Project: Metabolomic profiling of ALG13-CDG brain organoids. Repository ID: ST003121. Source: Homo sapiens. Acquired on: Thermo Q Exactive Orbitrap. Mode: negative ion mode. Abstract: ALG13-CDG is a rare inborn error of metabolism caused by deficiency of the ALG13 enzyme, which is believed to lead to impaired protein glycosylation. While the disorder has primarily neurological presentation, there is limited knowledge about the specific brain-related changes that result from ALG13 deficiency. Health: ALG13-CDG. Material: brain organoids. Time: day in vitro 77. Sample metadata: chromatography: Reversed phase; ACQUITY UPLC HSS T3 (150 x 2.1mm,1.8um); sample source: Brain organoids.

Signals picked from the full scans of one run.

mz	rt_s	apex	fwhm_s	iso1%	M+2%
115.921	1729	2.7e7	3	-	-
87.045	1730	2.0e7	5	-	-
115.921	1731	2.9e7	10	-	-
297.153	1733	2.5e7	12	-	-
87.045	1736	1.9e7	3	-	-
87.045	1738	2.0e7	13	-	-
115.921	1750	2.7e7	3	-	-
328.249	1755	2.5e7	11	19	1
115.921	1756	2.6e7	3	-	-
87.045	1760	1.9e7	4	-	-
115.921	1760	2.9e7	10	-	-
311.168	1761	5.2e7	11	18	4
87.045	1763	1.9e7	4	-	-
212.075	1768	4.0e7	51	-	-
87.045	1771	2.0e7	9	-	-
210.150	1772	2.1e7	59	12	-
212.075	1777	4.4e7	16	-	-
115.921	1779	2.3e7	9	-	-
87.045	1779	2.0e7	5	-	-
115.921	1783	2.3e7	5	-	-
87.045	1785	1.8e7	7	-	-
325.184	1786	3.0e7	12	19	-
115.921	1787	2.3e7	3	-	-
115.921	1788	2.4e7	2	-	-
87.045	1789	1.9e7	5	-	-
344.243	1792	2.4e7	12	21	-
115.921	1794	2.1e7	3	-	-
87.045	1795	1.9e7	5	-	-
87.045	1796	1.8e7	2	-	-
212.075	1798	4.4e7	22	-	-
87.045	1799	1.9e7	9	-	-
115.921	1808	2.1e7	6	-	-
87.045	1810	1.9e7	6	-	-
212.075	1813	4.3e7	2	-	-
400.307	1813	2.5e7	10	24	3
87.045	1814	1.8e7	6	-	-
115.921	1816	2.1e7	8	-	-
87.045	1817	1.9e7	4	-	-
87.045	1826	1.8e7	7	-	-
212.075	1839	4.9e7	11	-	-
87.045	1840	1.9e7	16	-	-
212.075	1843	4.9e7	5	-	-
212.075	1851	4.9e7	7	-	-
87.045	1858	1.9e7	45	-	-
115.921	1859	2.0e7	6	-	-
438.359	1865	4.2e7	11	28	4
427.391	1869	2.3e7	11	27	-
115.921	1874	2.3e7	8	-	-
212.075	1880	5.0e7	10	-	-
115.921	1918	2.0e7	13	-	-
391.288	1920	3.1e7	256	-	-
115.921	1923	2.0e7	3	-	-
212.075	1925	5.5e7	50	-	-
255.233	1927	1.3e8	11	17	1
115.921	1932	2.0e7	7	-	-
212.075	1937	5.7e7	12	-	-
212.075	1954	5.6e7	18	-	-
212.075	1966	5.8e7	3	-	-
212.075	1968	5.7e7	5	-	-
212.075	1974	5.6e7	5	-	-
212.075	1990	5.9e7	14	-	-
212.075	1996	5.9e7	7	-	-
212.075	2001	6.2e7	5	11	4
212.075	2009	5.9e7	13	-	-
212.075	2019	6.1e7	3	-	-
283.264	2022	2.4e7	14	19	2
212.075	2023	6.0e7	5	-	-
212.075	2049	5.4e7	3	-	-
141.017	2052	2.0e7	9	-	-
141.017	2054	2.2e7	2	-	-
212.075	2056	5.1e7	5	-	-
141.017	2060	3.4e7	5	-	-
141.017	2063	4.6e7	5	-	-
212.075	2066	4.8e7	17	-	-
115.921	2066	2.4e7	3	-	-
141.017	2069	6.5e7	5	-	-
115.921	2072	2.6e7	7	-	-
141.017	2075	1.2e8	3	-	-
141.017	2076	1.5e8	3	-	-
223.020	2080	3.3e7	22	7	1
305.023	2080	3.2e7	18	9	-
115.921	2080	2.4e7	7	-	-
141.017	2083	1.6e8	10	-	-
115.921	2087	2.1e7	4	-	-
141.017	2087	1.5e8	5	-	-
115.921	2091	2.0e7	12	-	-
141.017	2094	1.1e8	4	0	-
141.017	2108	5.5e7	4	-	-
141.017	2111	4.6e7	18	-	-
232.975	2112	3.5e7	28	6	1
217.003	2112	2.0e7	38	7	-
141.017	2128	2.7e7	6	-	-
141.017	2134	2.6e7	3	-	-
141.017	2138	2.5e7	18	-	-
141.017	2155	2.1e7	6	-	-
141.017	2159	2.1e7	4	-	-
235.974	2168	2.7e7	59	-	-
234.976	2168	2.0e7	67	-	-
234.976	2185	2.0e7	41	-	-
